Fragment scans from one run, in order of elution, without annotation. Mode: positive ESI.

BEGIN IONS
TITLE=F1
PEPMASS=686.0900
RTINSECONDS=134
207.0608 1
221.1431 3
250.9767 1
267.0241 6
267.9699 2
281.1551 3
282.1619 1
295.1415 1
325.0308 3
326.0844 1
341.0772 41
342.0748 17
343.0976 10
355.0867 21
356.0779 8
357.0494 4
358.8492 4
359.7772 2
429.0671 100
430.0445 46
431.0189 24
432.1435 2
444.9315 3
446.1204 1
467.3965 2
END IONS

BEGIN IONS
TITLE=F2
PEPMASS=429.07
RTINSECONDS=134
341.0652 100
342.0272 26
358.1495 1
358.7646 11
359.8046 3
END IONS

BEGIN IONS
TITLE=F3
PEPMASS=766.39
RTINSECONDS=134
217.1946 4
229.1550 7
243.2738 5
257.2875 6
259.0287 4
271.2248 9
283.2627 6
285.3011 11
327.3125 4
353.2965 4
395.4735 6
461.3792 5
463.4387 4
465.4605 11
467.4176 13
489.3582 6
493.5173 13
495.5543 44
507.4919 6
509.3145 6
519.5385 4
521.3995 47
523.5887 9
529.2665 4
531.4206 7
549.4825 5
557.5078 6
577.6166 6
599.6176 14
639.6586 4
667.4775 10
693.4044 4
747.4413 7
748.5532 7
749.6148 100
764.8242 36
END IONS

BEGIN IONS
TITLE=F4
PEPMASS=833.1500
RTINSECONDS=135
248.9953 3
250.9707 6
265.0598 3
267.0970 19
267.9833 4
268.8174 1
281.0626 31
282.0710 5
285.0244 2
325.0552 3
327.1295 2
341.0668 8
342.0894 3
355.0562 100
356.1591 22
358.8431 1
413.2658 1
415.0839 4
416.0975 1
429.0161 11
430.1251 3
502.9714 10
504.0498 4
558.6685 2
559.4421 8
561.6097 1
576.8005 2
578.0034 1
705.6186 1
814.5197 3
815.6221 2
END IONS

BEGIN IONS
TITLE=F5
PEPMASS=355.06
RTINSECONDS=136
267.0067 100
268.0337 10
269.0571 2
284.9255 12
285.9983 2
339.1109 4
END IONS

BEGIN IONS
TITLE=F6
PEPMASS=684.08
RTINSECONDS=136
207.0621 2
221.1501 2
250.9747 1
267.0353 6
281.0367 2
295.0535 1
325.0330 5
341.0447 50
342.0745 9
355.1470 20
356.1808 4
358.7304 5
383.3513 2
411.3542 1
429.0520 100
430.1398 17
439.4348 1
445.0723 3
467.3825 2
665.2906 1
END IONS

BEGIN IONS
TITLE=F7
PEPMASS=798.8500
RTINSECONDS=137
296.7452 7
358.3156 5
495.3002 5
496.3619 17
497.5010 8
503.4218 5
509.4611 8
510.4393 14
515.4294 8
523.5204 43
524.4968 100
525.4155 16
534.5057 7
537.8190 23
538.6132 35
551.5001 27
552.5076 67
557.9522 7
578.5274 51
579.5859 28
601.5455 5
602.6739 9
618.8463 6
628.6929 7
643.9553 7
686.6143 6
716.3896 5
726.6070 11
727.8062 12
741.0157 7
754.0619 5
768.3195 8
769.4572 5
780.1624 14
780.8623 33
781.7020 13
END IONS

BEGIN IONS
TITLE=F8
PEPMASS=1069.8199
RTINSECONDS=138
295.1141 25
369.0953 48
445.2392 9
607.5767 11
663.4823 24
664.3022 38
665.3104 25
733.6987 13
787.9728 11
820.5148 9
852.1733 18
857.0754 16
865.2782 18
870.8234 9
874.2388 17
883.9370 11
886.3704 11
892.1558 9
896.7794 15
897.7538 10
902.8813 11
921.2135 28
922.0323 10
939.0754 10
976.2146 16
977.2186 33
978.3328 11
1023.5122 19
1031.6539 17
1033.4548 12
1034.0825 30
1051.1348 38
1051.9392 100
1053.0815 15
1055.7064 10
1068.1968 67
END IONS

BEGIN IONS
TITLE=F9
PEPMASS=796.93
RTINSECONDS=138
256.7578 3
462.4643 4
476.5812 4
494.8372 8
495.5194 21
496.5084 16
497.5753 5
509.5154 6
521.5988 18
522.5293 26
523.5571 100
524.5452 41
525.6667 6
537.4110 24
538.2388 4
549.3661 6
550.5745 29
551.6077 37
556.9016 4
569.3828 3
574.6794 3
577.2953 5
586.6394 3
596.1815 3
603.0613 3
606.7681 3
684.8041 5
709.8746 4
742.0242 3
760.1646 4
765.7267 4
767.6132 5
777.9117 8
778.8423 6
779.6450 8
787.0234 4
END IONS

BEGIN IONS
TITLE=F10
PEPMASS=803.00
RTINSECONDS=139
286.2272 3
307.2785 6
337.3777 3
353.1988 4
409.4666 4
411.3372 18
413.2585 100
473.3892 6
480.4310 4
495.5729 6
508.4456 5
510.4650 6
519.5649 3
523.5648 4
529.8508 6
531.3716 3
561.2944 5
563.5733 3
573.4250 3
579.4085 3
607.5312 3
620.7230 3
645.5466 7
674.7382 3
689.5616 13
691.5624 23
692.5504 6
699.7849 6
709.6183 3
718.7464 5
720.5845 3
733.3989 5
783.5484 8
784.6922 11
785.4749 13
786.0820 4
END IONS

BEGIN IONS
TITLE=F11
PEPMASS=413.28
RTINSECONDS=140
170.9221 8
189.0678 12
301.1254 100
302.1442 16
328.2920 2
329.1505 1
343.4169 1
352.9641 1
356.4267 2
END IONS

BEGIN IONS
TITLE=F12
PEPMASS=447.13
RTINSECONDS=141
141.0569 11
148.9238 100
155.0015 1
166.9204 25
274.8094 5
293.0492 1
303.0418 5
307.0633 27
321.1802 3
429.3590 2
END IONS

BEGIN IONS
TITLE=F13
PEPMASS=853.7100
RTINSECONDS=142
298.2425 5
313.2897 8
507.3575 6
541.4645 26
550.4550 9
551.5515 71
552.6214 23
553.6324 16
556.4847 8
565.4874 7
577.9234 10
578.7456 38
579.6317 100
583.4066 7
593.7991 5
597.5594 11
598.8613 5
607.6932 7
651.4108 8
670.8464 8
676.2634 5
681.6462 8
686.4261 5
718.8891 6
767.6873 9
768.6307 9
769.4588 5
792.2763 7
797.6238 9
822.8718 7
823.7679 9
824.8484 6
835.0432 11
835.6470 19
836.7092 12
851.9256 19
END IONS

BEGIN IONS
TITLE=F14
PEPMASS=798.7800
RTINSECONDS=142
408.1457 10
423.7040 19
438.3038 12
468.2850 10
523.4817 9
524.4858 9
525.7305 21
529.5254 26
532.5261 15
535.6206 12
537.2728 11
539.4200 15
543.4935 11
546.7130 17
552.4775 26
562.7446 18
578.5454 100
579.6798 47
590.0613 17
614.4956 19
642.8615 20
643.8520 12
653.7582 12
658.6414 16
691.8145 13
712.9113 33
714.7704 14
727.8782 14
728.6918 16
740.7308 32
755.6373 15
763.5627 10
770.4784 19
780.5943 58
781.2183 24
781.8405 16
END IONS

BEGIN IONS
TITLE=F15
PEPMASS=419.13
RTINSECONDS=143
126.9738 31
148.9515 100
166.9108 4
273.1492 2
274.3164 15
274.9904 66
293.0193 33
334.1820 1
401.2829 29
402.2619 8
END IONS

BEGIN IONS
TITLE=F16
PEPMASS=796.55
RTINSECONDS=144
307.2271 14
327.3289 16
336.9892 36
401.4401 18
433.4774 25
443.9610 28
489.5826 13
522.9749 29
523.8420 30
524.7358 27
536.9131 15
550.5313 21
552.1068 14
596.7209 20
614.8060 18
640.6663 26
641.9407 27
653.8282 24
655.3043 14
679.3849 17
684.7548 23
700.7844 16
712.1143 25
712.7858 17
726.1449 42
727.8891 36
731.9487 21
752.7425 14
753.7123 33
755.5790 14
763.6393 13
765.8429 16
768.9009 29
769.7542 31
778.9294 13
795.0166 100
END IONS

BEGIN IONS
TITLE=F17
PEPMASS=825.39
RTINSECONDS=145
363.1700 6
388.7525 9
433.7957 6
440.3484 7
495.6531 6
522.6793 9
523.5284 26
524.5765 17
535.8305 12
536.6633 7
537.6057 29
549.6828 12
550.5273 23
551.5079 100
552.5680 26
554.3942 8
565.8600 12
572.7504 8
578.8235 10
579.6077 5
599.6452 9
616.4238 5
641.0040 5
689.4780 10
695.7283 9
712.6966 7
731.8318 6
740.8410 12
754.8782 5
768.8758 5
781.6662 5
789.8078 5
792.4784 10
806.8925 11
807.7171 6
823.8304 40
END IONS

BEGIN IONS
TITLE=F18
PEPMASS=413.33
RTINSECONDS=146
170.9407 10
189.0507 10
301.1230 100
302.1714 19
328.3822 2
END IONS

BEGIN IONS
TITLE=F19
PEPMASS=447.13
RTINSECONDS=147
141.0083 10
148.9656 100
166.9456 24
275.0720 3
288.7819 6
293.2221 1
302.9268 4
307.0355 24
321.2050 2
END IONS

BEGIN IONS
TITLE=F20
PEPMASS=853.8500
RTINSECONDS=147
347.1508 10
392.3028 9
423.5139 9
428.2995 8
432.8140 9
462.3132 8
477.4736 32
478.2435 17
521.5428 8
541.5427 44
542.6072 16
543.5679 9
551.6765 43
553.2735 26
556.1767 38
557.3871 8
579.5751 100
580.6751 25
588.7163 11
597.1008 23
597.8865 9
675.6801 11
681.4977 19
727.3035 8
768.5884 8
784.2722 10
793.5593 9
796.7952 12
809.9393 11
816.5625 10
817.8878 15
821.5997 10
822.6973 63
823.8056 32
835.8182 17
838.5696 10
END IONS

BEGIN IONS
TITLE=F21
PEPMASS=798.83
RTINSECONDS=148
261.2419 19
291.3541 20
338.3133 17
356.2823 20
427.4496 21
444.7700 20
451.4429 28
461.3586 43
515.3046 38
523.4547 24
539.1912 18
541.7423 27
547.6036 24
552.8495 18
574.6565 30
578.7160 100
579.4365 23
588.3026 17
630.6829 48
638.6865 17
645.3941 33
647.6301 18
671.9417 22
701.8829 21
705.5853 16
715.1262 34
727.5881 18
728.6901 17
741.8143 24
743.7606 19
744.9413 18
758.0032 25
767.6669 34
770.5157 32
779.7756 17
781.7162 40
END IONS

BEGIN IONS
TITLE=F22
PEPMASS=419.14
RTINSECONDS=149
127.0080 29
148.9348 100
166.8965 5
274.1923 12
274.9223 65
293.1050 34
334.3465 1
386.3048 1
401.1732 11
402.3264 4
END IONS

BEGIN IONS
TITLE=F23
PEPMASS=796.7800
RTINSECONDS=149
227.0796 64
259.2609 28
268.9507 55
320.3844 27
355.2885 29
405.4487 32
415.3342 82
421.1904 30
432.7414 52
453.1026 35
492.5761 57
523.6286 50
524.4050 30
552.3262 62
597.5574 36
601.5346 35
610.3458 44
615.9904 57
627.2607 38
628.7741 31
683.0620 56
695.5985 34
712.5296 77
716.2939 28
724.5789 62
725.6291 59
739.8892 35
740.7617 28
753.6202 31
758.7628 57
760.8397 39
763.6325 49
764.6421 100
767.5130 36
778.9620 36
781.5629 37
END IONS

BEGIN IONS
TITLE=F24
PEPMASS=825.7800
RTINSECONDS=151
233.1489 3
241.9174 3
275.1047 3
335.3537 5
344.3988 4
347.0979 7
417.2874 31
437.3548 5
446.3212 4
448.4971 8
472.4229 6
473.7191 3
523.4909 15
537.4509 11
546.2576 8
551.4317 100
553.7905 4
565.4313 12
567.5300 4
579.9282 4
593.9814 8
614.5811 5
625.3423 4
657.5756 4
669.4131 5
714.0004 6
721.6537 4
739.4089 4
740.8560 4
750.4291 3
767.7745 3
768.8559 7
782.7065 4
806.4464 9
807.4595 9
808.7216 9
END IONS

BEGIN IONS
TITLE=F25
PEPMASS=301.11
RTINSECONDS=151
123.0672 1
154.0497 2
171.0145 86
171.9931 10
188.9830 100
190.0262 7
217.0343 1
END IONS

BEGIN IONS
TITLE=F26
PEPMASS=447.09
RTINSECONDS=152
141.0152 9
148.9809 100
167.0080 24
274.8362 4
288.7710 5
293.1547 1
298.2155 1
302.9248 5
307.0096 23
321.1240 2
END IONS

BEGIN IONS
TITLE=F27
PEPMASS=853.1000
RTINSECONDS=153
385.3084 12
390.3387 24
391.3595 12
392.3967 11
446.4680 19
461.5286 12
475.3218 13
476.4592 26
477.4938 21
506.4957 8
541.4318 66
550.6924 25
551.7191 16
552.6998 48
556.6151 50
562.3578 10
574.0272 17
577.5829 52
578.6357 100
595.7296 10
680.4803 11
682.2951 10
712.6785 9
720.8115 18
767.6265 8
768.7470 11
780.9438 9
787.9238 8
796.2192 15
815.6656 8
816.8917 10
821.3441 9
822.6563 28
823.8296 12
834.4059 26
835.2342 17
END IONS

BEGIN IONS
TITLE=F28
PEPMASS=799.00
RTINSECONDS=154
235.1491 18
296.2562 35
322.0895 77
361.3336 19
405.3513 17
417.3124 47
421.2003 28
451.1376 29
476.7556 14
488.5348 14
503.4109 18
524.4457 21
525.7722 14
539.1366 23
543.6844 65
578.7005 100
579.5056 34
583.4847 17
618.9557 35
625.2875 14
626.4305 18
631.7049 64
642.5294 18
650.7883 22
656.8926 37
665.2279 16
669.7698 25
672.8123 16
673.6191 15
688.7335 23
714.3835 20
715.5529 42
737.3395 14
742.1114 23
743.4255 22
781.5122 79
END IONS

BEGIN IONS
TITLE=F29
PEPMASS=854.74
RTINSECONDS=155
338.3756 5
370.2381 5
392.4480 6
463.0802 7
477.3797 16
515.2457 7
541.4895 100
542.5574 27
543.4482 10
549.3091 13
551.0052 15
552.5627 21
554.6643 6
556.5114 47
557.5017 8
565.5828 9
568.6240 7
571.4099 8
580.0167 12
580.8792 11
621.7405 6
683.7424 7
700.5527 10
701.6911 9
725.4173 8
754.7490 8
770.1288 11
783.7798 14
795.7299 26
797.7151 7
822.5644 74
823.6808 38
824.8772 7
836.7698 13
838.3478 7
852.8841 24
END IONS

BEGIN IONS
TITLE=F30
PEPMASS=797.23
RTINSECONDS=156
227.1382 57
254.0606 17
278.2759 67
324.3905 40
339.3971 18
371.4534 22
373.1540 37
383.3159 33
415.1937 22
421.0098 100
421.6705 38
433.4133 50
460.2722 64
464.1824 71
470.3557 32
478.4290 30
479.1316 31
495.4988 50
523.5748 95
531.8688 65
549.8246 25
612.6597 57
614.6934 28
616.6495 27
626.6368 33
638.7750 56
644.3890 33
648.4492 43
724.4335 39
727.3911 46
733.9373 45
736.3917 29
739.9799 25
753.6110 23
778.9890 80
779.7736 49
END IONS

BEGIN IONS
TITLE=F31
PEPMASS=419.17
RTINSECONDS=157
127.0046 26
148.9669 100
167.0244 5
274.3354 16
274.9600 69
293.0664 37
336.2792 2
400.4520 1
401.3497 8
402.2569 6
END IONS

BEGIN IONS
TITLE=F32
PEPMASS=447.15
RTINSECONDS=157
141.0171 10
149.0621 100
167.0052 25
274.9474 5
288.8958 6
293.0319 2
298.2639 2
302.9003 6
307.1230 25
321.1771 2
END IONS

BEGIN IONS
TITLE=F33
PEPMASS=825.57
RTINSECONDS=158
299.2343 6
343.1235 5
378.1492 5
395.4743 5
409.1744 4
435.1883 6
448.2263 6
449.3256 13
479.6839 4
509.6739 9
523.6381 9
550.4088 5
551.5072 100
552.4718 7
570.2471 9
579.1592 6
624.3112 15
630.4517 4
643.6409 6
645.3595 4
656.8118 12
695.8395 5
720.3465 8
739.8427 7
741.7156 6
749.5552 7
751.3092 8
753.4731 12
763.0714 5
764.8477 7
775.1965 5
788.7128 9
796.8141 5
798.4017 8
807.6160 26
808.7822 4
END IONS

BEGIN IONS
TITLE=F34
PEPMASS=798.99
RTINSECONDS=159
301.2211 14
307.2047 14
322.3480 29
327.2648 20
361.0412 28
379.2707 22
387.2422 18
395.6816 33
456.2742 16
517.5728 18
525.7921 18
534.3717 29
561.7789 32
563.1689 23
578.4846 100
579.5526 38
612.3829 26
624.5872 26
627.5140 19
645.5545 15
655.2990 38
685.0670 29
686.7651 47
695.7939 41
720.5561 19
739.6082 17
742.5236 17
743.4763 25
763.5303 30
766.7516 21
767.7900 17
769.7061 20
771.1986 49
771.9556 14
779.3110 38
781.5318 62
END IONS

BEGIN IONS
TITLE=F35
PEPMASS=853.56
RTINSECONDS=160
298.3500 10
374.2229 9
433.4060 7
477.2798 20
524.5621 9
541.4609 100
542.5115 8
543.4837 15
549.5858 8
551.5657 30
552.4827 18
553.6164 11
556.4872 49
565.3470 8
574.4136 9
577.8957 33
578.9297 30
579.6130 35
580.4476 13
608.0291 8
622.4496 8
625.6162 10
651.7707 11
755.9031 9
767.5876 12
773.8236 11
782.6155 8
783.8438 12
792.8343 15
809.0915 8
817.5123 15
820.4377 10
821.7397 12
822.7532 60
834.7856 17
835.7047 16
END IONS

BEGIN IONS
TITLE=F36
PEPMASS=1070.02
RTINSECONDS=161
347.1801 46
355.1035 28
375.0760 24
406.0463 73
445.1318 28
450.2841 20
499.3159 25
594.2927 23
623.5289 27
689.5903 26
693.2474 100
705.2075 26
706.6116 19
710.4723 23
767.2642 25
772.7751 19
794.6709 22
816.2321 21
898.0134 20
901.8955 46
964.9073 20
971.6754 32
987.4421 29
1001.1506 28
1010.7186 45
1015.8015 61
1022.1643 34
1033.6122 45
1034.9209 18
1035.7260 19
1037.8315 22
1039.8004 24
1051.5742 74
1052.9048 29
1062.2648 45
1068.5051 62
END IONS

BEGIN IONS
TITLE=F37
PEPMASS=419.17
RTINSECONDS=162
126.9179 27
148.9951 100
167.0373 5
274.3446 14
274.9867 62
292.9974 34
298.2923 1
401.3257 7
402.3958 3
END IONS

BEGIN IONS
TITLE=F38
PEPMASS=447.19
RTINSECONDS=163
140.9917 11
148.9507 100
166.9232 23
274.8546 5
288.7226 6
293.1180 1
298.2977 2
303.0422 5
307.0970 26
321.1116 3
END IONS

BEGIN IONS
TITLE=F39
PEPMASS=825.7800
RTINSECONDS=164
255.2260 17
283.2142 9
327.1895 7
376.4384 9
382.2269 10
394.2355 8
413.3824 8
415.2333 9
417.3112 23
439.4412 12
449.1718 39
496.2432 15
522.6990 10
527.5278 14
551.4276 100
552.4794 24
565.5326 10
579.6548 10
580.3908 9
587.3901 7
597.4998 16
621.9034 9
623.3482 7
624.7353 10
630.3295 7
670.7305 14
672.6852 8
677.7293 8
695.7462 13
713.7173 9
749.7032 7
769.8560 18
789.5880 28
797.2673 7
798.8933 8
818.4461 10
END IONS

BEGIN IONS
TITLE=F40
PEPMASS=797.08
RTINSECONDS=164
227.2708 71
300.0543 28
333.9979 24
349.1820 18
350.1487 14
397.3625 28
405.4874 13
415.1671 14
429.4935 48
441.6782 15
456.8477 18
458.2095 25
461.3044 78
473.4875 25
480.5599 30
513.6793 38
515.4919 57
517.2498 25
519.2979 32
521.5538 55
523.7125 100
532.5718 17
560.3563 21
602.4225 26
628.6408 23
630.9191 32
641.0906 42
681.9230 19
687.5507 23
709.7628 45
712.2766 46
725.7599 24
736.1852 16
760.2739 39
764.3908 22
778.3984 85
END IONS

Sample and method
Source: Pelagomonas sp.
Mass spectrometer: LTQ XL
Preparation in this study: Total lipid extracts of phytoplankton cultures analysed by LC-MS on an LTQ XL in positive ion mode.
Extract: total lipid extract
Strain: CCMP1756
Medium: iron-free medium
Method: LTQ XL, positive mode
Data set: Eukaryotic marine phytoplankton cultures total lipid extracts positive mode
Keywords: intact polar lipids, eukaryotic marine phytoplankton, phytoplankton cultures, lipids
Accession: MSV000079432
